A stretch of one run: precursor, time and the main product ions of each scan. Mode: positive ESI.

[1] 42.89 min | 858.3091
M/Z|INTENSITY
840.8081|172
839.8240|73
822.6549|80
798.4905|45
771.5255|158
770.4084|121
760.6077|30
758.7600|31
756.5903|34
753.5790|41
741.2865|48
686.4583|34
673.5381|999
666.5035|144
660.7202|27
652.5931|123
651.4515|69
641.5466|30
615.6603|48
599.5697|29
597.6150|60
575.5509|39
510.5532|31
372.4285|26
355.0948|29
284.0114|29
283.0919|143
184.0755|29

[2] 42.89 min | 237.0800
M/Z|INTENSITY
237.0827|22
195.0359|646
152.9892|28
134.9786|100
116.9681|999

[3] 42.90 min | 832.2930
M/Z|INTENSITY
745.4673|21
647.4999|54
415.0376|49
367.2061|20
361.2729|41
359.0279|45
355.0696|303
344.9738|41
341.0186|39
299.0617|103
285.0094|82
281.0509|112
239.0947|46
225.0430|44
221.0844|96
220.0932|19
207.9991|27
203.1803|26
185.0769|30
184.0731|999
181.9928|19
152.9672|19
149.0448|100
124.9993|34
119.0858|33
117.0687|20
105.0703|20
95.0851|25

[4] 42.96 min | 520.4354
M/Z|INTENSITY
504.1939|519
503.5550|924
502.4124|999
501.3849|81
485.2557|164
484.4185|112
476.3792|67
475.2781|939
462.3945|61
460.4380|152
457.2740|226
448.4936|87
447.2881|252
443.3463|47
441.3947|47
439.4511|61
430.1488|203
416.2959|51
367.2686|57
330.1100|56
298.0177|51
282.0587|202
281.0702|231
278.1875|89
275.2958|47
227.0671|67
211.1399|62
154.9923|101

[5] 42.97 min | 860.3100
M/Z|INTENSITY
842.7688|430
841.9424|83
828.5007|53
824.6232|59
823.7240|47
802.6593|678
802.0353|66
800.5898|59
773.5881|79
772.9592|91
762.6952|47
744.6760|74
705.4186|50
675.6831|999
674.8016|81
657.7007|77
654.0806|174
615.5033|39
606.5286|81
601.4031|40
600.6267|113
599.7511|151
589.6957|40
575.6082|130
562.2847|67
524.4036|72
489.3427|58
208.9901|45

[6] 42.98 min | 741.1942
M/Z|INTENSITY
724.6201|156
723.6102|999
722.5895|405
696.5470|383
695.4526|174
683.1891|304
682.4678|335
681.6951|211
680.7212|214
678.6306|278
677.6299|136
643.6944|290
641.6836|256
600.6840|563
599.6056|172
587.6774|117
569.3967|158
555.5574|170
524.4780|121
489.5754|174
467.4813|126
457.3337|128
450.9120|197
402.2874|151
363.2288|195
344.9562|148
209.0599|225
184.0560|550

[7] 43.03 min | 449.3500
M/Z|INTENSITY
433.0740|50
431.5226|32
403.3875|13
393.1200|11
313.1929|93
309.1519|272
308.1335|181
307.2259|41
291.7402|44
291.0977|999
290.1487|984
289.1137|415
287.3557|12
151.0677|14
150.0203|32
148.9702|52
143.1261|179
142.0819|641
141.0412|712
100.1067|133
99.0792|194
85.1107|255

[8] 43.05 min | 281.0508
M/Z|INTENSITY
267.1359|36
265.0667|42
264.2080|74
263.2126|999
253.0982|67
245.2972|209
244.1530|20
239.2735|49
237.2881|33
235.1515|88
223.1561|65
221.9983|21
221.1032|202
205.1273|31
193.2132|27
183.1135|21
181.1859|25
169.1702|21
167.1340|43
165.1300|48
161.1341|29
153.1615|18
151.1634|25
149.1601|41
139.1293|21
123.1046|47
113.0590|25
111.0600|26

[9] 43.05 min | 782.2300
M/Z|INTENSITY
745.2499|52
693.9454|62
688.7501|68
618.0056|60
601.4709|58
445.7633|65
439.1316|54
410.7137|60
383.8832|59
250.9608|86
230.7904|54
191.1273|47
184.0732|999
124.9996|103

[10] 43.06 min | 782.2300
M/Z|INTENSITY
782.2290|999
764.5804|7
763.6655|8
747.1823|37
746.1927|6
641.6233|10
507.1216|6
184.0412|29

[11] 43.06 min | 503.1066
M/Z|INTENSITY
471.2471|10
468.5707|10
445.2534|11
415.0366|401
399.0041|14
359.0288|184
344.9763|430
341.0178|126
326.9657|117
299.0618|784
283.0295|15
281.0511|657
239.0950|80
221.0840|198
167.0554|212
149.0448|999
147.0656|70
109.9404|11

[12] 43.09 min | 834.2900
M/Z|INTENSITY
747.4925|166
739.0082|39
719.2991|44
714.4774|45
702.0605|42
649.5189|375
637.9987|44
570.8575|45
447.3378|52
406.3714|40
387.8666|42
372.7000|50
355.0695|109
336.8434|51
207.9974|254
184.0731|999
163.0071|37
160.0915|51
156.0537|40
149.0440|51
135.0248|47
132.0417|50
131.0870|49
110.0206|40
91.0547|45

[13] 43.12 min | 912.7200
M/Z|INTENSITY
895.6642|307
894.7081|999
880.5807|197
868.8134|221
862.6869|170
858.7606|157
854.4713|263
852.5056|175
830.8333|164
828.7905|164
826.5673|161
825.7825|155
808.8003|166
800.7637|150
792.6575|914
791.6283|238
766.9058|209
752.5688|158
750.6086|197
727.6965|477
654.7647|166
653.5276|218
652.7107|672
649.6611|309
436.2490|165
435.2214|181
382.3021|141
330.1963|196

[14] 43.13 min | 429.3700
M/Z|INTENSITY
429.3678|38
411.3645|202
401.3612|158
383.3699|21
373.3925|32
359.1352|55
345.3378|26
342.0279|53
341.0220|999
331.3103|30
318.9001|57
317.2562|27
303.2480|31
289.2241|30
261.1875|24
247.1460|25
233.1413|35
219.0987|74
215.1294|21
205.1223|146
201.0932|25
191.0867|35
189.1016|25
177.0794|29
175.0954|44
165.1012|666
163.0956|131
149.0471|29

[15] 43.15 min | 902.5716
M/Z|INTENSITY
885.5562|392
884.7062|999
872.4557|145
859.9692|280
857.9757|160
842.8644|315
815.5555|398
804.5574|174
792.5090|140
791.6331|548
768.4442|164
717.5576|418
714.2380|183
642.6158|129
632.5621|160
604.3411|169
603.4863|729
601.5936|192
599.5424|188
469.4356|147
456.4199|199
455.4288|213
419.4711|135
372.2593|130
355.0662|129
341.3668|173
339.3262|125
286.9497|437

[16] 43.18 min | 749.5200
M/Z|INTENSITY
732.6940|129
731.5753|800
717.5593|56
703.6223|74
691.5619|152
690.5347|105
686.6542|94
651.6041|311
645.6668|116
608.5231|121
606.5404|192
603.6699|86
577.5638|266
576.6650|187
566.5867|63
564.5956|186
531.3214|58
509.4109|60
497.3708|61
493.4434|152
451.2733|66
390.3262|219
386.3182|151
385.4496|75
365.2992|135
364.3091|304
185.0628|226
184.0315|999

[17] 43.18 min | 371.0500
M/Z|INTENSITY
371.0549|25
355.0703|81
353.0440|29
329.0080|72
310.9973|82
295.0024|10
285.0101|115
268.9501|82
266.9992|19
252.9551|13
195.0361|999
192.8975|20
184.8560|12
161.0306|13
159.0151|27
134.9789|11
118.9839|21
116.9682|191

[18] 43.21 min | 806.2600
M/Z|INTENSITY
743.2633|999
742.1162|83
521.2360|156
520.1641|156
505.1300|735
504.2769|370
503.1854|326
447.2101|313
446.1976|213
445.2490|170
431.1218|271
430.2394|186
429.1893|300
373.0947|378
372.1927|195
371.0913|348
357.0690|248
356.1669|156
355.1347|297
343.1158|102
342.0388|68
341.1272|68
299.0958|76
297.1462|119
283.0893|261
282.0219|135
281.0234|308
267.1409|110

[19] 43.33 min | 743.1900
M/Z|INTENSITY
725.7021|240
724.9185|138
707.5602|39
699.5979|30
698.4153|41
697.5071|33
685.7543|29
684.5741|69
683.6440|97
667.4827|47
655.5972|45
645.6207|100
602.5657|999
601.5508|317
600.7484|39
599.4832|61
571.5226|199
549.5546|78
525.6115|31
463.3139|46
383.2699|142
382.2256|331
365.1918|32
355.3702|44
337.1406|38
295.2085|41
195.0191|133
183.9484|87

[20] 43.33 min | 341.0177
M/Z|INTENSITY
341.0178|999
326.9658|6
324.9867|365
95.0857|7
91.0575|14

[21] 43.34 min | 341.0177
M/Z|INTENSITY
326.0364|309
325.0268|999
324.2188|74
323.2469|379
322.3132|257
305.2505|95
298.1943|57
296.2941|78
295.2890|109
285.2344|119
283.1415|29
281.2711|148
278.1768|26
267.2314|106
266.3003|40
263.2173|57
252.8755|51
211.0556|42
206.0254|27
199.1023|27
197.2265|57
141.0320|25
139.1322|42
127.1576|27
123.0982|66
121.0330|31
95.1254|50
73.0604|64

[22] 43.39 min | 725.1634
M/Z|INTENSITY
707.5298|282
706.6193|429
680.4215|120
667.5020|132
666.5861|999
665.5643|610
662.8093|139
661.6259|156
651.6803|119
631.3295|102
627.5575|696
626.6349|119
620.4327|106
605.7830|114
601.6498|104
599.6112|104
590.9926|164
573.4133|124
571.5087|115
553.4032|131
549.2040|106
542.5427|175
538.3955|102
533.4894|135
463.3920|111
365.2798|213
364.4008|125
184.0183|208

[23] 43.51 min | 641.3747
M/Z|INTENSITY
625.4789|351
624.8359|665
623.9968|130
607.3389|288
597.3801|152
593.1232|999
585.5720|105
584.4555|71
582.4833|76
579.3990|251
578.5335|106
577.1365|71
561.4464|149
537.1912|72
519.1054|91
507.2136|68
457.3517|98
445.0371|314
415.4477|68
371.1267|557
355.1681|552
341.4105|140
282.2292|102
259.1823|70
222.9720|128
205.0178|64
196.0781|127
194.9547|842

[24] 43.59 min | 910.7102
M/Z|INTENSITY
893.5039|354
892.4575|514
875.6377|114
874.6074|225
866.6401|95
850.5405|225
823.5602|275
795.5533|89
792.6672|89
791.5475|999
770.5381|87
756.8278|89
725.6855|180
667.5398|143
665.6014|105
651.6725|184
650.6089|578
649.6232|228
637.5673|182
605.5304|85
553.3854|140
433.1838|168
432.0204|108
431.1396|107
429.1580|136
329.1401|93
285.9604|142
282.9125|280

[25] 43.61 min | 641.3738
M/Z|INTENSITY
624.4412|43
623.6006|152
622.6869|36
611.9398|24
597.1448|27
596.5020|53
583.6562|43
578.5204|34
577.5751|56
517.5093|37
511.4735|29
456.3599|59
440.3178|25
411.3812|23
395.1598|22
371.1065|22
355.2790|51
354.2263|23
341.3074|47
339.3182|23
335.1882|24
301.3272|23
299.3375|25
297.1487|23
283.3148|40
282.1424|24
281.0286|34
194.9431|999

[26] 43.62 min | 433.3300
M/Z|INTENSITY
363.0253|18
322.9149|20
320.9205|35
313.2735|24
238.9978|19
212.9471|22
210.9499|241
208.9526|175
187.0660|11
186.9953|15
180.8116|11
149.0232|377
98.9842|999

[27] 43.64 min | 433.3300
M/Z|INTENSITY
416.3557|49
415.2918|169
388.3001|42
387.3056|27
377.2410|17
373.2274|26
370.1507|39
345.0591|64
323.9180|31
322.9238|340
322.1997|64
320.9087|448
318.9178|57
307.1300|230
293.0922|244
289.1451|939
279.2335|22
275.0703|999
269.0569|19
210.9454|69
208.9111|53
167.1250|23
148.9810|208
141.0644|672
127.0645|504
123.0819|18
99.0844|155
85.1000|304

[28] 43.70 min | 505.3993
M/Z|INTENSITY
497.0439|324
489.2287|80
488.5551|67
487.5425|227
483.0165|57
463.5180|55
461.3137|34
460.4628|999
459.3734|217
448.5010|31
445.4605|60
423.3305|28
420.4954|59
417.0836|92
407.3701|40
401.3231|38
390.9390|28
347.2927|68
343.1061|75
285.0606|38
283.0338|266
281.1024|182
245.1123|33
221.0673|96
154.9951|50
149.1893|30
140.0523|58
123.0971|28

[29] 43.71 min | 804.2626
M/Z|INTENSITY
786.6421|168
785.6014|61
761.5035|51
745.5680|46
741.7633|31
741.1438|620
739.8098|87
725.0377|52
663.6761|49
621.4694|28
619.6168|93
610.0063|28
605.5654|50
520.2416|30
519.1277|215
503.1069|999
445.1420|467
429.0481|680
389.1008|68
371.0454|664
355.0428|430
341.0502|155
296.9877|170
280.9760|455
267.0615|110
265.0945|31
223.0414|59
184.0612|55

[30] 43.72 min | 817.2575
M/Z|INTENSITY
655.1671|30
655.1119|35
561.1526|31
553.8113|33
539.2556|35
535.2455|63
515.2830|44
513.2574|41
502.3192|41
341.7620|31
323.0666|33
230.9490|33
230.0865|30
216.9849|77
198.9740|999
195.0025|69
185.1406|35
185.0766|50
184.0731|802
176.9923|52
155.8510|32
140.0362|30
139.0740|35
137.1690|34
96.9949|32

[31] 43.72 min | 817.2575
M/Z|INTENSITY
800.6910|64
799.5890|244
798.8350|260
780.7399|77
759.4200|71
757.6428|108
756.2886|101
743.6108|61
741.5609|62
645.6255|371
641.8306|81
632.7453|999
631.6432|702
630.8500|196
624.5129|64
623.4348|98
600.5787|800
599.5795|937
578.9164|69
537.4893|133
535.2684|221
519.2367|72
516.4886|80
513.4053|159
313.3744|115
219.2622|96
198.9838|667
183.9693|484

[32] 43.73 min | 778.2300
M/Z|INTENSITY
760.6553|65
743.3070|999
742.6520|185
741.3962|50
727.0698|52
691.6547|39
637.6265|106
521.2007|88
505.1469|274
504.2011|174
503.1299|208
447.1983|135
446.1461|44
445.2123|64
431.1869|168
430.1712|86
429.0952|72
389.1238|58
373.1809|71
372.2489|38
371.0957|134
357.1014|70
355.1547|102
297.0693|46
282.9896|102
282.0372|53
281.0558|82
184.0434|575

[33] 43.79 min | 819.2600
M/Z|INTENSITY
801.5825|23
800.7452|17
774.5762|15
773.5537|13
665.6078|29
648.3265|21
647.5187|906
646.5871|14
634.5721|48
633.6188|57
625.5607|60
602.5387|620
601.5540|999
576.4019|16
575.5179|578
198.8957|23
194.9073|52
184.1746|11

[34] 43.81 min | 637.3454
M/Z|INTENSITY
637.3416|999
605.3162|7
581.2397|65
525.1778|29
431.1745|525
417.1584|11
393.0868|10
385.2137|44
375.1121|93
367.2033|160
355.2045|6
353.1873|21
337.1928|61
337.0245|6
319.0491|15
315.1360|10
311.1407|107
297.1256|14
293.1303|12
281.1302|54
255.0779|22
243.0181|20
229.0987|9
225.0675|8
179.0467|6
161.0363|6

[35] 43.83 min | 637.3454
M/Z|INTENSITY
619.5192|20
618.6196|13
605.4625|19
581.2597|176
525.2287|10
432.1591|82
431.2092|999
417.2759|41
385.2226|38
376.0804|21
375.1089|378
371.2132|11
368.3006|11
367.2133|99
353.1649|209
337.1551|36
319.1288|23
315.1705|11
311.1103|44
297.1160|145
285.0986|62
281.2303|18
279.1722|12
267.1926|18
229.0622|48
215.1048|22
172.9666|16

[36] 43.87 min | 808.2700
M/Z|INTENSITY
790.6060|102
789.5823|67
749.5493|40
748.4464|22
745.0931|56
723.6290|46
721.4812|26
720.5183|29
710.6415|19
667.6151|106
666.6108|24
624.5941|34
623.5269|999
622.8055|73
621.8154|12
507.1501|36
506.1794|26
505.1360|39
447.0824|19
433.0707|23
432.1488|15
431.0669|16
372.3283|16
371.0795|14
357.1172|15
313.2537|14
282.9852|19
183.9556|99

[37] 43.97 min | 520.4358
M/Z|INTENSITY
504.2412|169
503.3586|614
502.3751|625
488.5450|48
485.3042|74
478.4332|52
475.2885|999
463.2991|48
462.3332|134
460.3665|89
457.1854|157
447.3070|124
439.2477|86
430.0146|85
428.8345|61
400.9746|45
390.3412|103
376.9871|48
347.2963|41
334.1411|43
332.2558|45
307.2488|48
282.0934|75
281.0937|54
253.1433|64
215.2211|42
181.1656|45
155.1633|56

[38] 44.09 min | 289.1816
M/Z|INTENSITY
273.1425|38
272.2998|272
271.2825|999
255.2915|19
253.2226|38
247.9305|34
247.2904|26
246.1676|64
245.2960|20
244.2014|42
243.2660|84
234.1122|47
233.1870|31
229.0355|79
227.0697|37
226.1759|20
225.2006|27
217.2054|22
215.1059|55
207.1102|41
191.1992|23
189.1752|35
185.2122|31
159.1460|30
149.1773|39
123.1243|32
113.0424|37
106.1387|253

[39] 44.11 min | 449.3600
M/Z|INTENSITY
433.2266|24
432.4128|12
431.3563|97
404.3154|51
403.4767|21
393.1411|25
391.3286|13
389.2855|17
386.1902|11
385.4654|12
361.3637|14
313.2839|25
309.1436|170
308.1879|181
307.2030|51
291.1496|999
290.1699|962
289.0491|334
243.0172|11
151.0680|40
149.9650|56
149.0053|55
143.0982|146
142.1137|522
141.0922|739
99.0907|153
86.1147|110
85.0766|174

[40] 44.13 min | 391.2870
M/Z|INTENSITY
391.2881|22
374.4026|11
373.2923|57
328.2595|11
289.1059|13
280.0849|14
279.1221|999
261.0490|247
233.2615|12
166.9728|198
148.9612|855
113.0918|338

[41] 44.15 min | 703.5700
M/Z|INTENSITY
685.5931|167
644.4763|15
185.9635|126
184.9625|288
183.9753|999

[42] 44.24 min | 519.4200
M/Z|INTENSITY
503.1681|330
502.4755|345
501.5685|999
491.5946|56
483.5058|127
478.2587|53
474.4561|363
461.4459|181
460.4888|112
459.4067|154
456.3325|48
447.3752|59
446.1372|47
445.1952|53
443.4112|110
438.3963|73
431.2732|154
430.2298|52
429.1001|100
421.3518|87
416.1606|64
414.9398|135
361.3672|43
337.2611|52
335.3553|53
291.2610|69
281.0956|81
235.1401|52

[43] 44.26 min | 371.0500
M/Z|INTENSITY
355.9472|15
355.0632|339
354.2113|30
353.1084|250
329.7390|75
328.9594|999
326.3182|26
325.2414|50
313.1065|34
310.9954|81
297.1859|13
294.9579|106
286.9823|28
268.9836|38
268.2437|21
259.1649|424
252.9162|27
242.0481|12
241.0603|118
237.0970|22
210.9798|12
203.0500|27
194.9860|230
146.9955|131
128.9933|128
111.0399|28

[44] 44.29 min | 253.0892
M/Z|INTENSITY
236.0614|35
235.1531|999
234.1661|29
225.2265|45
218.0931|21
217.1401|219
211.8096|42
210.9540|845
207.2467|112
197.1899|75
195.0034|691
193.0709|201
183.1619|49
179.2247|77
177.0515|26
175.0943|82
168.9145|92
165.2086|22
163.1724|18
153.0878|47
151.1424|56
149.1635|20
137.1116|48
123.1451|20
121.1014|34
111.1160|49
100.1332|50
59.0872|387

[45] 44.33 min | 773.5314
M/Z|INTENSITY
756.4900|153
755.5197|999
737.5980|80
730.5720|82
728.6580|66
715.5380|121
714.6073|255
713.4236|118
697.5935|55
675.6871|113
649.4312|62
632.6464|49
631.4801|73
608.7574|84
601.5707|632
600.0430|103
588.4532|62
514.4093|55
459.3472|50
435.3102|439
434.3884|360
433.2941|317
391.4001|65
388.2817|62
384.1959|54
194.9991|62
184.9590|104
184.0023|452

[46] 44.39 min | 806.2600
M/Z|INTENSITY
788.6510|999
787.5875|444
747.5520|207
746.6071|206
743.0286|775
724.5924|323
723.5513|335
719.5181|472
665.6124|557
621.5466|837
620.6998|259
521.2151|169
519.1370|238
505.1393|504
504.1702|243
503.0964|277
447.1432|235
431.0643|318
430.1697|155
429.0136|208
385.3220|227
373.0405|202
371.1403|266
357.0393|174
355.0152|219
341.1779|212
281.0651|312
183.9741|670

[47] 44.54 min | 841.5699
M/Z|INTENSITY
825.7289|17
824.5828|64
823.7642|11
807.7979|11
797.5980|13
784.4819|13
783.5350|11
782.6921|18
781.8978|13
779.5900|14
761.4692|11
757.5345|49
755.6688|18
744.6582|12
723.6604|71
701.7427|17
658.4716|32
657.5967|999
656.6111|134
655.6487|89
643.5975|12
625.6060|300
622.4830|11
577.4271|14
437.0364|25
341.4008|11
183.9871|12

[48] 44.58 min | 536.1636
M/Z|INTENSITY
503.1081|25
415.0364|454
399.0072|15
359.0284|163
355.0688|32
344.9761|220
341.0179|112
326.9655|55
299.0617|999
297.0822|14
283.0312|11
281.0510|780
239.0945|72
225.0423|36
223.0633|109
221.0839|133
167.0553|111
149.0448|558
147.0654|34

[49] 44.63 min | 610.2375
M/Z|INTENSITY
592.4590|17
591.4578|87
547.7421|16
426.3980|18
418.9941|61
415.0375|74
400.9836|102
355.0698|999
344.9764|47
299.0616|178
285.0094|288
281.0510|161
266.9991|36
259.1131|16
258.1120|17
239.0948|132
237.0778|38
221.0843|266
215.8069|16
186.0768|27
185.0769|197
184.0732|947
167.0557|34
149.0448|115
124.9999|18
118.8531|17
105.1105|107
104.1070|437

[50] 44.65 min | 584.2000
M/Z|INTENSITY
535.9550|23
535.1884|999
534.3724|68
533.3701|23
373.1168|56
372.1599|14
371.1730|20
313.1234|25
311.1323|21
239.0888|117
238.0709|77
237.0865|168

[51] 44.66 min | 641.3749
M/Z|INTENSITY
624.5507|44
623.6018|257
622.9140|165
598.2688|48
596.4481|91
595.4410|53
593.3749|59
583.4596|75
582.0129|74
580.9987|61
578.5121|165
567.3895|57
543.4363|56
536.2437|57
518.5248|64
517.5049|656
509.4286|41
495.5427|153
469.4707|53
456.3298|62
447.3516|45
385.3272|47
376.1996|46
369.9297|42
341.1601|52
311.3827|60
281.0838|41
195.0190|999

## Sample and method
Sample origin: Mus musculus
Instrument: LTQ Orbitrap Velos
Time: 7 days
Method: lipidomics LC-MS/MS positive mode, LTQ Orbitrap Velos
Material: lung
Data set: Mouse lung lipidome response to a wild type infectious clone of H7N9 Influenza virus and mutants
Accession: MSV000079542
